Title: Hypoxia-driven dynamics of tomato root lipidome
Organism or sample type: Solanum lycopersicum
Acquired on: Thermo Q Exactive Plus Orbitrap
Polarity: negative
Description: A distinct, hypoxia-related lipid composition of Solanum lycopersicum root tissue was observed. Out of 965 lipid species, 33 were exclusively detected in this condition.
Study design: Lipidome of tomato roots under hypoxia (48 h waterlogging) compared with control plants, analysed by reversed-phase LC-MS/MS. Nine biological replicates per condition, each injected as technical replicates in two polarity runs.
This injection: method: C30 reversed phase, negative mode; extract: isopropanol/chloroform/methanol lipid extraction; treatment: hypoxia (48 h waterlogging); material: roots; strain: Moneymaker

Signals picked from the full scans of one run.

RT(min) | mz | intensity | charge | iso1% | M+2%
6.90 | 114.988 | 1.0e5 | - | - | -
6.90 | 386.177 | 7.5e4 | - | - | -
6.92 | 309.207 | 2.9e5 | 1 | 22 | -
6.92 | 158.969 | 1.1e5 | - | - | -
6.92 | 112.944 | 9.6e4 | - | - | -
6.92 | 158.990 | 9.5e4 | - | - | -
6.94 | 158.909 | 1.0e5 | - | - | -
6.94 | 158.981 | 1.0e5 | - | - | -
6.94 | 528.149 | 1.5e5 | 1 | 42 | 14
6.94 | 248.960 | 1.3e5 | - | - | -
6.95 | 113.925 | 5.8e5 | - | - | -
6.95 | 113.987 | 4.5e5 | - | - | -
6.95 | 730.908 | 2.5e5 | 1 | 34 | 89
6.95 | 734.902 | 1.3e5 | - | - | -
6.95 | 158.968 | 1.2e5 | - | - | -
6.95 | 465.304 | 1.2e5 | 1 | 32 | -
6.95 | 115.915 | 9.0e4 | - | - | -
6.95 | 159.038 | 8.1e4 | - | - | -
6.95 | 269.249 | 7.7e4 | - | - | -
6.95 | 315.254 | 7.2e4 | 1 | 22 | -
6.96 | 158.968 | 1.3e5 | - | - | -
6.96 | 736.899 | 7.6e4 | 1 | 19 | 25
6.97 | 146.922 | 1.6e5 | - | - | -
6.97 | 728.911 | 1.3e5 | 1 | 34 | -
6.97 | 115.916 | 8.3e4 | - | - | -
6.98 | 117.918 | 3.3e5 | - | - | -
6.98 | 842.888 | 1.3e5 | 1 | 44 | -
6.98 | 159.040 | 8.2e4 | - | - | -
6.98 | 158.910 | 8.1e4 | - | - | -
6.99 | 113.024 | 9.3e4 | - | - | -
6.99 | 115.879 | 7.8e4 | - | - | -
7.00 | 158.969 | 8.3e4 | - | - | -
7.01 | 844.885 | 1.9e5 | - | - | -
7.01 | 846.883 | 1.8e5 | 1 | 39 | 72
7.05 | 830.833 | 9.8e4 | 1 | 37 | -
7.05 | 144.865 | 6.7e4 | - | - | -
7.06 | 117.918 | 3.2e5 | - | - | -
7.06 | 845.888 | 7.0e4 | - | - | -
7.06 | 144.928 | 6.8e4 | - | - | -
7.07 | 117.924 | 9.5e4 | - | - | -
